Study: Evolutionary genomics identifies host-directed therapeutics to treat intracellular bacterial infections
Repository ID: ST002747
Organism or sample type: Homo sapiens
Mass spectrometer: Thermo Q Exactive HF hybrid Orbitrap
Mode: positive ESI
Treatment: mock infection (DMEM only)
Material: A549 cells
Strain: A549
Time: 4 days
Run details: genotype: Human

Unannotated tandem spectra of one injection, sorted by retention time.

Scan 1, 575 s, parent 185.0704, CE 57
56.050 -> 5 | 60.081 -> 10 | 61.084 -> 14 | 71.073 -> 7 | 72.076 -> 28 | 87.100 -> 100 | 98.984 -> 77 | 105.110 -> 5 | 125.000 -> 55 | 126.003 -> 32

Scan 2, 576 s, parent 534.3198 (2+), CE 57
83.060 -> 5 | 84.044 -> 20 | 86.096 -> 5 | 98.060 -> 4 | 101.071 -> 3 | 126.055 -> 9 | 127.086 -> 5 | 181.097 -> 3 | 525.806 -> 6 | 534.319 -> 100

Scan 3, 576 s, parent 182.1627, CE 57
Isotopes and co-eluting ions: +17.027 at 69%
55.945 -> 4 | 60.056 -> 29 | 76.103 -> 4 | 77.109 -> 100 | 104.901 -> 4 | 112.966 -> 5 | 123.114 -> 22 | 137.141 -> 9 | 165.136 -> 5 | 182.163 -> 56

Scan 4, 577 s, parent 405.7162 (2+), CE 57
70.065 -> 77 | 83.060 -> 26 | 84.081 -> 32 | 93.045 -> 19 | 110.071 -> 100 | 120.081 -> 27 | 337.188 -> 10 | 396.711 -> 13 | 405.716 -> 63 | 673.371 -> 17

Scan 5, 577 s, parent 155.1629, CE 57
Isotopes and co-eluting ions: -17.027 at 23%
59.068 -> 3 | 60.075 -> 24 | 90.118 -> 13 | 91.125 -> 29 | 92.124 -> 5 | 109.101 -> 3 | 138.136 -> 100 | 155.163 -> 15

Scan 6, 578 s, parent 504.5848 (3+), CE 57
114.055 -> 49 | 129.102 -> 100 | 136.076 -> 37 | 460.900 -> 40 | 461.233 -> 30 | 504.584 -> 62 | 635.328 -> 64 | 635.827 -> 40 | 699.849 -> 98 | 700.353 -> 70

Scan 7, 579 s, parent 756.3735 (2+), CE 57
104.053 -> 2 | 114.055 -> 3 | 129.102 -> 16 | 136.076 -> 4 | 227.066 -> 3 | 245.078 -> 2 | 577.814 -> 2 | 635.328 -> 2 | 747.375 -> 3 | 756.373 -> 100

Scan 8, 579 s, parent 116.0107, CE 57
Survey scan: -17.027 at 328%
70.065 -> 100 | 72.045 -> 5 | 98.984 -> 25

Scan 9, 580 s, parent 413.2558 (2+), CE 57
70.065 -> 97 | 71.060 -> 11 | 84.044 -> 4 | 86.096 -> 6 | 115.087 -> 6 | 126.102 -> 5 | 183.124 -> 3 | 349.228 -> 5 | 397.736 -> 6 | 413.256 -> 100

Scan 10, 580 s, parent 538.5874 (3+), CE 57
122.071 -> 9 | 155.082 -> 10 | 157.097 -> 9 | 361.692 -> 27 | 538.588 -> 100 | 552.774 -> 22 | 553.278 -> 12 | 625.323 -> 17 | 722.376 -> 9 | 892.380 -> 17

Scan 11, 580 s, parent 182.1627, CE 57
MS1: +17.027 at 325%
55.945 -> 25 | 60.056 -> 21 | 70.037 -> 12 | 77.109 -> 100 | 112.009 -> 13 | 112.967 -> 16 | 123.115 -> 18 | 135.025 -> 14 | 182.164 -> 63

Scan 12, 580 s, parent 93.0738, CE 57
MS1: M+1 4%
56.480 -> 38 | 67.566 -> 36 | 76.951 -> 37 | 77.462 -> 42 | 93.074 -> 100

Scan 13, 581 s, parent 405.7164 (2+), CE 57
70.065 -> 72 | 83.060 -> 22 | 84.081 -> 29 | 93.045 -> 15 | 110.071 -> 100 | 120.081 -> 26 | 129.102 -> 9 | 396.711 -> 11 | 405.716 -> 48 | 673.365 -> 16

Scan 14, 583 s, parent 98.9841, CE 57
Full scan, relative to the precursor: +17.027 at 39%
80.974 -> 1 | 98.984 -> 100

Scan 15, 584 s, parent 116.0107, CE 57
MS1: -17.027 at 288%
70.065 -> 100 | 72.044 -> 9 | 98.984 -> 9

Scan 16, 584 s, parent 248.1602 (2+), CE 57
56.050 -> 13 | 74.060 -> 16 | 84.081 -> 100 | 88.039 -> 7 | 129.102 -> 23 | 130.086 -> 11 | 147.113 -> 12 | 230.150 -> 8 | 231.061 -> 6 | 248.160 -> 53

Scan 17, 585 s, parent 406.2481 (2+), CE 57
70.065 -> 88 | 83.060 -> 7 | 84.081 -> 8 | 86.097 -> 5 | 110.071 -> 34 | 115.087 -> 5 | 120.081 -> 8 | 342.221 -> 6 | 406.250 -> 100 | 673.376 -> 5

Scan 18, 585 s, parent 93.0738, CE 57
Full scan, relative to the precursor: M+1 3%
52.137 -> 35 | 90.040 -> 42 | 93.074 -> 100

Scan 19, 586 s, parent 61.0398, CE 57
61.040 -> 100

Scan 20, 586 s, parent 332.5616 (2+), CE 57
78.034 -> 6 | 80.049 -> 20 | 84.081 -> 9 | 96.044 -> 6 | 97.028 -> 14 | 106.029 -> 6 | 119.035 -> 5 | 123.055 -> 100 | 136.062 -> 87 | 428.038 -> 15

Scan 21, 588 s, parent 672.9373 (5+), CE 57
253.166 -> 3 | 628.265 -> 4 | 661.519 -> 3 | 661.728 -> 3 | 664.326 -> 3 | 669.939 -> 3 | 670.134 -> 3 | 670.524 -> 2 | 672.935 -> 100 | 684.361 -> 2

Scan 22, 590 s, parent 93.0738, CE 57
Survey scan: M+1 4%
52.115 -> 67 | 57.733 -> 72 | 62.895 -> 57 | 82.330 -> 65 | 85.124 -> 61 | 93.074 -> 100

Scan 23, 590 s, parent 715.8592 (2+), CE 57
101.071 -> 3 | 129.102 -> 12 | 141.102 -> 11 | 169.097 -> 11 | 240.134 -> 6 | 276.155 -> 7 | 476.273 -> 4 | 680.344 -> 6 | 715.859 -> 100 | 1120.539 -> 4

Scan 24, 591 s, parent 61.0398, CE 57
57.564 -> 2 | 57.979 -> 2 | 61.040 -> 100

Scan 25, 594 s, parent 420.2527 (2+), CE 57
70.065 -> 79 | 72.081 -> 4 | 84.081 -> 86 | 129.102 -> 100 | 171.138 -> 4 | 200.139 -> 23 | 320.686 -> 54 | 420.251 -> 8 | 543.310 -> 6 | 640.367 -> 41

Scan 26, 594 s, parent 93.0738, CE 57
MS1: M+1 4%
57.900 -> 35 | 64.310 -> 33 | 93.074 -> 100

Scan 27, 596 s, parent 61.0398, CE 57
50.874 -> 2 | 61.040 -> 100

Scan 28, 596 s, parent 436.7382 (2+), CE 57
70.065 -> 35 | 84.044 -> 7 | 86.096 -> 11 | 95.061 -> 4 | 112.087 -> 6 | 147.076 -> 4 | 174.734 -> 5 | 354.272 -> 4 | 428.222 -> 5 | 436.738 -> 100

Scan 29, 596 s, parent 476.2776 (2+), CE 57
70.065 -> 90 | 71.060 -> 17 | 84.044 -> 8 | 115.086 -> 7 | 126.102 -> 7 | 154.097 -> 4 | 183.124 -> 5 | 244.130 -> 8 | 460.758 -> 4 | 476.278 -> 100

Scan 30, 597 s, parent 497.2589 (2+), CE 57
70.065 -> 17 | 84.044 -> 5 | 84.081 -> 100 | 91.054 -> 17 | 119.050 -> 4 | 129.102 -> 8 | 136.075 -> 20 | 488.745 -> 6 | 497.259 -> 95 | 865.414 -> 6

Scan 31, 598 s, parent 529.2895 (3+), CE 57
129.102 -> 96 | 141.102 -> 26 | 183.076 -> 27 | 462.596 -> 100 | 462.932 -> 39 | 486.275 -> 29 | 486.606 -> 29 | 529.290 -> 98 | 693.389 -> 92 | 693.890 -> 56

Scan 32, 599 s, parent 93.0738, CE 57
56.129 -> 88 | 65.830 -> 100

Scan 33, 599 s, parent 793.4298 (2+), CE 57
129.102 -> 10 | 141.102 -> 3 | 169.097 -> 3 | 198.350 -> 1 | 200.139 -> 1 | 240.134 -> 2 | 784.427 -> 1 | 784.916 -> 7 | 785.424 -> 1 | 793.430 -> 100

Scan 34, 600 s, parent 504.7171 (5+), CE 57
192.113 -> 6 | 195.112 -> 5 | 242.160 -> 9 | 256.344 -> 5 | 424.301 -> 6 | 452.301 -> 8 | 504.717 -> 100 | 619.380 -> 8 | 1825.204 -> 5 | 2469.405 -> 6

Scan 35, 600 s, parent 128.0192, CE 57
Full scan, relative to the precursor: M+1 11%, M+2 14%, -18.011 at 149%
82.065 -> 100 | 104.909 -> 67 | 118.035 -> 65

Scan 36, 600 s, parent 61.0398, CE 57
50.150 -> 2 | 61.040 -> 100

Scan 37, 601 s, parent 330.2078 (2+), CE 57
55.054 -> 22 | 70.065 -> 61 | 72.081 -> 100 | 84.081 -> 56 | 129.102 -> 32 | 159.113 -> 18 | 187.108 -> 21 | 237.158 -> 17 | 330.207 -> 22 | 473.308 -> 29

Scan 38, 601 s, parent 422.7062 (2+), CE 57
70.065 -> 100 | 83.060 -> 19 | 110.071 -> 83 | 141.102 -> 16 | 156.077 -> 21 | 212.102 -> 22 | 308.153 -> 47 | 343.675 -> 16 | 447.208 -> 22 | 615.300 -> 23

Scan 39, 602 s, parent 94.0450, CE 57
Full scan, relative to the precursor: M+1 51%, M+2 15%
71.029 -> 100 | 74.096 -> 14 | 81.024 -> 12

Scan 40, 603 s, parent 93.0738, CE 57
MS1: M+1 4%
53.970 -> 66 | 54.520 -> 60 | 59.788 -> 60 | 76.105 -> 70 | 93.074 -> 100

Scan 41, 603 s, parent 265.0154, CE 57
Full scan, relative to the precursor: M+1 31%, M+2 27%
70.065 -> 5 | 116.988 -> 11 | 134.999 -> 39 | 144.983 -> 6 | 153.009 -> 10 | 162.994 -> 28 | 190.988 -> 35 | 200.973 -> 22 | 218.983 -> 100 | 241.999 -> 24

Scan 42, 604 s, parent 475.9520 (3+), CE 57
100.076 -> 39 | 129.102 -> 95 | 173.092 -> 41 | 173.129 -> 38 | 527.324 -> 100 | 527.824 -> 57 | 577.846 -> 96 | 578.347 -> 53 | 627.384 -> 88 | 627.883 -> 54

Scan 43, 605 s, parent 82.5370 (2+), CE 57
64.159 -> 6 | 69.287 -> 8 | 71.029 -> 100 | 71.529 -> 9 | 72.400 -> 8 | 80.034 -> 20 | 82.537 -> 8 | 90.505 -> 7 | 100.024 -> 9 | 134.750 -> 8

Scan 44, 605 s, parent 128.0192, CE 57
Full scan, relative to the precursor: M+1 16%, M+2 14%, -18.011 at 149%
65.030 -> 49 | 82.065 -> 100 | 100.024 -> 54 | 111.892 -> 44 | 118.035 -> 79

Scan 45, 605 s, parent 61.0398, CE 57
53.965 -> 2 | 61.040 -> 100

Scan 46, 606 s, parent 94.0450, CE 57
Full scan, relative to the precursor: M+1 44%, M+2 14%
59.157 -> 8 | 71.029 -> 100 | 71.530 -> 9 | 80.034 -> 23 | 82.537 -> 15

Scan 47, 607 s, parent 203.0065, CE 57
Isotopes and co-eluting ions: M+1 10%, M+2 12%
84.081 -> 4 | 138.964 -> 10 | 156.975 -> 82 | 161.981 -> 4 | 174.985 -> 42 | 179.991 -> 100 | 198.002 -> 30 | 203.007 -> 4

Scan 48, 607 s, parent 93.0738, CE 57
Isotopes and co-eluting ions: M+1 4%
50.821 -> 49 | 53.678 -> 47 | 69.852 -> 60 | 74.197 -> 66 | 93.074 -> 100

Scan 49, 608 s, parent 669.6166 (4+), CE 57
604.829 -> 33 | 605.076 -> 71 | 633.350 -> 64 | 633.599 -> 31 | 669.616 -> 100 | 806.098 -> 46 | 806.432 -> 57 | 843.799 -> 53 | 844.131 -> 74 | 844.462 -> 68

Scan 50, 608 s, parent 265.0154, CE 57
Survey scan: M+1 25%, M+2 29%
70.065 -> 8 | 116.988 -> 13 | 134.999 -> 45 | 144.984 -> 6 | 153.009 -> 13 | 162.994 -> 32 | 190.989 -> 36 | 200.973 -> 21 | 218.984 -> 100 | 242.000 -> 21

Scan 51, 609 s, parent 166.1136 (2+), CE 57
60.056 -> 23 | 70.065 -> 100 | 112.087 -> 4 | 116.070 -> 5 | 120.081 -> 5 | 136.589 -> 11 | 158.092 -> 4 | 166.113 -> 5 | 175.119 -> 23

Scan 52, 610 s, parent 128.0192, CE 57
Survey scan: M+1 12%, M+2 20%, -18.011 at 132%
55.054 -> 69 | 78.040 -> 45 | 82.065 -> 100 | 86.060 -> 54 | 105.003 -> 48

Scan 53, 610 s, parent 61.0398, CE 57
50.329 -> 1 | 56.274 -> 1 | 59.128 -> 1 | 61.040 -> 100

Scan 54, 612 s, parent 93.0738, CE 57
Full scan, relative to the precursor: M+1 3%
55.203 -> 69 | 58.378 -> 56 | 62.828 -> 58 | 71.016 -> 66 | 73.889 -> 65 | 93.074 -> 100

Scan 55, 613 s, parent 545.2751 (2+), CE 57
83.060 -> 12 | 84.081 -> 16 | 93.045 -> 7 | 110.071 -> 39 | 112.087 -> 9 | 120.080 -> 8 | 129.103 -> 5 | 530.255 -> 5 | 536.269 -> 6 | 545.275 -> 100

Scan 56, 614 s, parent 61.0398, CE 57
53.826 -> 1 | 55.242 -> 2 | 61.040 -> 100

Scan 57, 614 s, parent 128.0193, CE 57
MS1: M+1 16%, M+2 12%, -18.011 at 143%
50.596 -> 30 | 55.055 -> 62 | 63.741 -> 32 | 82.065 -> 100

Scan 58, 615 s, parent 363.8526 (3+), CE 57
83.060 -> 16 | 84.044 -> 20 | 84.081 -> 76 | 110.072 -> 80 | 112.087 -> 15 | 120.081 -> 13 | 129.102 -> 14 | 152.056 -> 13 | 357.850 -> 34 | 363.851 -> 100

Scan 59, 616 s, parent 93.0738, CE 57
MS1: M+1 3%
73.031 -> 65 | 80.432 -> 43 | 93.074 -> 100

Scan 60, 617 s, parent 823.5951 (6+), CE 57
791.164 -> 3 | 791.408 -> 4 | 806.243 -> 3 | 820.416 -> 3 | 820.587 -> 3 | 820.758 -> 3 | 823.593 -> 100 | 887.965 -> 3 | 916.880 -> 3 | 1800.461 -> 3

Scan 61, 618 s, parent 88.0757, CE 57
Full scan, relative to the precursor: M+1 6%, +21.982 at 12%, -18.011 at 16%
70.065 -> 32 | 88.076 -> 100

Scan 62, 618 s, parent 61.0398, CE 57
58.524 -> 1 | 61.040 -> 100

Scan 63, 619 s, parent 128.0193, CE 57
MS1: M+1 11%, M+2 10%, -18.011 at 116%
82.065 -> 100 | 95.927 -> 68

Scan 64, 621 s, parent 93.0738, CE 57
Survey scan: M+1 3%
53.162 -> 53 | 66.249 -> 50 | 78.554 -> 56 | 93.074 -> 100

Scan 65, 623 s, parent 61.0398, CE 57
55.138 -> 1 | 61.040 -> 100

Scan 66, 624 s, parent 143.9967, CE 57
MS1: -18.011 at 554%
70.065 -> 63 | 73.028 -> 57 | 76.012 -> 33 | 84.960 -> 47 | 98.060 -> 98 | 98.096 -> 100

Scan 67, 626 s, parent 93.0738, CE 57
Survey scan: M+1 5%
55.387 -> 40 | 57.587 -> 47 | 66.254 -> 47 | 67.986 -> 38 | 70.935 -> 46 | 77.498 -> 48 | 77.797 -> 42 | 93.074 -> 100

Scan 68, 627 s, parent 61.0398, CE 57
50.316 -> 1 | 50.790 -> 1 | 51.802 -> 1 | 52.574 -> 1 | 54.168 -> 1 | 54.817 -> 1 | 56.408 -> 1 | 57.310 -> 1 | 57.358 -> 1 | 61.040 -> 100

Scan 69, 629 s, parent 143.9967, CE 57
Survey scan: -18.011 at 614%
50.002 -> 29 | 70.065 -> 51 | 73.028 -> 43 | 86.019 -> 33 | 98.060 -> 53 | 98.096 -> 100 | 104.910 -> 37

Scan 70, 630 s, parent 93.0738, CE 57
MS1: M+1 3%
56.401 -> 50 | 80.401 -> 43 | 93.074 -> 100

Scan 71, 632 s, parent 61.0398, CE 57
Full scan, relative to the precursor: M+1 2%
61.040 -> 100

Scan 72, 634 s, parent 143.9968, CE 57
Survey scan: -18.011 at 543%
70.065 -> 81 | 73.028 -> 44 | 98.060 -> 85 | 98.096 -> 100 | 98.944 -> 33 | 110.005 -> 43

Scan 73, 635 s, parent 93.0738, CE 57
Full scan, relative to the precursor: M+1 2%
54.301 -> 100 | 90.410 -> 94

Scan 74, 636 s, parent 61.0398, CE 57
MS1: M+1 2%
53.314 -> 1 | 54.036 -> 2 | 61.040 -> 100

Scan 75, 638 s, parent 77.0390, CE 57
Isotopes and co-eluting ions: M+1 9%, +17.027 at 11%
50.015 -> 17 | 51.023 -> 100 | 53.039 -> 26 | 74.628 -> 8 | 77.038 -> 34

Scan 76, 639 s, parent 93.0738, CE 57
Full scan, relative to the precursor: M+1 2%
50.813 -> 59 | 52.343 -> 65 | 75.835 -> 65 | 93.074 -> 100

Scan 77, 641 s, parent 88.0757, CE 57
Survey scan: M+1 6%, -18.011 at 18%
70.065 -> 34 | 88.076 -> 100

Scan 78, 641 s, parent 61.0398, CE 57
52.484 -> 1 | 61.040 -> 100

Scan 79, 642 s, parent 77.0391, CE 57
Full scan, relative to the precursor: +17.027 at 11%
50.015 -> 25 | 51.023 -> 100 | 53.039 -> 19 | 77.039 -> 34

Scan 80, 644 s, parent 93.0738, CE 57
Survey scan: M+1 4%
66.210 -> 56 | 78.040 -> 62 | 93.074 -> 100

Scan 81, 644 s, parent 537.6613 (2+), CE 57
80.829 -> 28 | 86.060 -> 32 | 97.029 -> 39 | 98.984 -> 32 | 124.016 -> 37 | 162.076 -> 70 | 286.069 -> 100 | 399.488 -> 28 | 447.137 -> 55 | 627.197 -> 50

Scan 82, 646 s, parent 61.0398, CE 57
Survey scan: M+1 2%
61.040 -> 100

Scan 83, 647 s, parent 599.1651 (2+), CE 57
97.029 -> 47 | 98.984 -> 88 | 109.029 -> 65 | 144.065 -> 46 | 162.076 -> 97 | 243.025 -> 57 | 286.068 -> 71 | 487.615 -> 65 | 509.133 -> 100 | 732.203 -> 70

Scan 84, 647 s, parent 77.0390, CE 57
50.015 -> 21 | 51.023 -> 100 | 53.039 -> 27 | 72.256 -> 7 | 77.039 -> 36

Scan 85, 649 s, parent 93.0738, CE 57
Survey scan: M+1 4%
54.857 -> 49 | 55.842 -> 56 | 57.974 -> 59 | 77.193 -> 58 | 93.074 -> 100

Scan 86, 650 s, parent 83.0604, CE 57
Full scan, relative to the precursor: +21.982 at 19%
56.050 -> 5 | 83.060 -> 100

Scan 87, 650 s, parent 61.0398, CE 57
50.008 -> 1 | 50.968 -> 1 | 51.661 -> 1 | 54.211 -> 1 | 55.654 -> 1 | 61.040 -> 100

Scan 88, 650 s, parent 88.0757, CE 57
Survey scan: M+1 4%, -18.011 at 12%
70.065 -> 33 | 88.076 -> 100

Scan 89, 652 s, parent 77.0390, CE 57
50.015 -> 26 | 51.023 -> 100 | 51.260 -> 8 | 53.039 -> 26 | 77.039 -> 29

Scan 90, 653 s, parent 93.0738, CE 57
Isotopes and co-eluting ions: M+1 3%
50.012 -> 75 | 50.942 -> 63 | 51.033 -> 76 | 67.958 -> 100 | 77.049 -> 85 | 79.050 -> 76 | 81.870 -> 78 | 86.117 -> 67 | 90.058 -> 91 | 93.074 -> 94

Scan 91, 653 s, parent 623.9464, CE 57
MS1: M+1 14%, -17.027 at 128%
86.050 -> 21 | 136.062 -> 100 | 154.002 -> 25 | 398.814 -> 22 | 428.675 -> 22 | 552.328 -> 24 | 560.916 -> 27 | 578.933 -> 29

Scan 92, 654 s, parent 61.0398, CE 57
59.403 -> 1 | 61.040 -> 100

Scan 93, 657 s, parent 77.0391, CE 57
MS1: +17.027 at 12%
50.015 -> 26 | 51.023 -> 100 | 53.039 -> 28 | 68.616 -> 9 | 70.551 -> 10 | 77.038 -> 33

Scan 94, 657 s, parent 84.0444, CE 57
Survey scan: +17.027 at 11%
56.050 -> 36 | 84.044 -> 100

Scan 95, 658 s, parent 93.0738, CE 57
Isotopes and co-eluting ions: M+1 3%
56.727 -> 96 | 59.346 -> 94 | 72.833 -> 100 | 83.989 -> 94 | 84.279 -> 98

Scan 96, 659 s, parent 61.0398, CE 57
50.187 -> 1 | 53.198 -> 1 | 57.715 -> 1 | 61.040 -> 100

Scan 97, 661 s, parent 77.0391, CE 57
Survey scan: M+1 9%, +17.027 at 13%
50.015 -> 21 | 51.023 -> 100 | 53.039 -> 19 | 77.038 -> 40

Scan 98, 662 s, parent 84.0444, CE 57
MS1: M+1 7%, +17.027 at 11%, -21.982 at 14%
56.050 -> 31 | 84.044 -> 100

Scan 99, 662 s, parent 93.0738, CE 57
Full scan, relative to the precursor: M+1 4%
63.224 -> 45 | 93.074 -> 100

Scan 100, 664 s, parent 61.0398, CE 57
61.040 -> 100

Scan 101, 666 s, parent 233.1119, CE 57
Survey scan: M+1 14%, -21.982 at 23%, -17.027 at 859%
53.039 -> 42 | 95.049 -> 96 | 142.995 -> 43 | 160.022 -> 64 | 200.104 -> 28 | 205.884 -> 29 | 216.086 -> 100 | 228.925 -> 29

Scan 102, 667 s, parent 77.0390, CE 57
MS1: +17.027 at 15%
50.015 -> 26 | 50.528 -> 7 | 51.023 -> 100 | 53.039 -> 30 | 66.746 -> 7 | 73.469 -> 7 | 77.039 -> 35

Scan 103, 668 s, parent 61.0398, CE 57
54.942 -> 1 | 55.243 -> 1 | 61.040 -> 100

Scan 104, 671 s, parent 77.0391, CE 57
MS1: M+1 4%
50.015 -> 19 | 51.023 -> 100 | 51.125 -> 5 | 51.772 -> 5 | 53.039 -> 14 | 77.038 -> 29

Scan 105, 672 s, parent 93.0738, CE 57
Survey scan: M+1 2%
50.711 -> 100

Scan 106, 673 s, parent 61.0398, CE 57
61.040 -> 100

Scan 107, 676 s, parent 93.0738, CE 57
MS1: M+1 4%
52.324 -> 98 | 83.977 -> 100

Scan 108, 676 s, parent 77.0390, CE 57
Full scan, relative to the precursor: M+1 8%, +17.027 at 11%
50.015 -> 20 | 50.704 -> 7 | 51.023 -> 100 | 53.039 -> 16 | 54.099 -> 7 | 55.386 -> 8 | 56.891 -> 7 | 58.948 -> 7 | 61.070 -> 6 | 77.039 -> 33

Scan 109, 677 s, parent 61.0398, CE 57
58.445 -> 1 | 61.040 -> 100

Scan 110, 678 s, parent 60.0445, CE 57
50.646 -> 4 | 60.045 -> 100

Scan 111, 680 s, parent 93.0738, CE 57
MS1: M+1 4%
82.564 -> 44 | 93.074 -> 100

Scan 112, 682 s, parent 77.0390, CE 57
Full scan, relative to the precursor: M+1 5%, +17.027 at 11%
50.015 -> 17 | 51.023 -> 100 | 53.039 -> 18 | 56.503 -> 4 | 61.999 -> 5 | 66.297 -> 4 | 68.257 -> 5 | 72.014 -> 5 | 77.039 -> 33

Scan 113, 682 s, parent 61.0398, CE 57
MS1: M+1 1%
59.131 -> 1 | 61.040 -> 100

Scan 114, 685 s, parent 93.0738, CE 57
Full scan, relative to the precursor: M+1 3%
61.473 -> 81 | 66.539 -> 83 | 72.136 -> 100 | 72.261 -> 100 | 79.082 -> 96

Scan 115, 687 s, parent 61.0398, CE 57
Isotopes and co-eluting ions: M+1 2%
56.228 -> 1 | 61.040 -> 100

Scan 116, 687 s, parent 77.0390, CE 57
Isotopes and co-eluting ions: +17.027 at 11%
50.015 -> 21 | 51.023 -> 100 | 53.039 -> 12 | 60.372 -> 4 | 63.303 -> 5 | 66.118 -> 5 | 70.467 -> 5 | 77.039 -> 31

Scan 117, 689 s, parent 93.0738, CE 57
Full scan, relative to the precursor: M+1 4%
54.156 -> 84 | 59.237 -> 88 | 60.867 -> 84 | 90.027 -> 100

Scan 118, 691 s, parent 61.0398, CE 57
52.633 -> 1 | 52.949 -> 1 | 61.040 -> 100
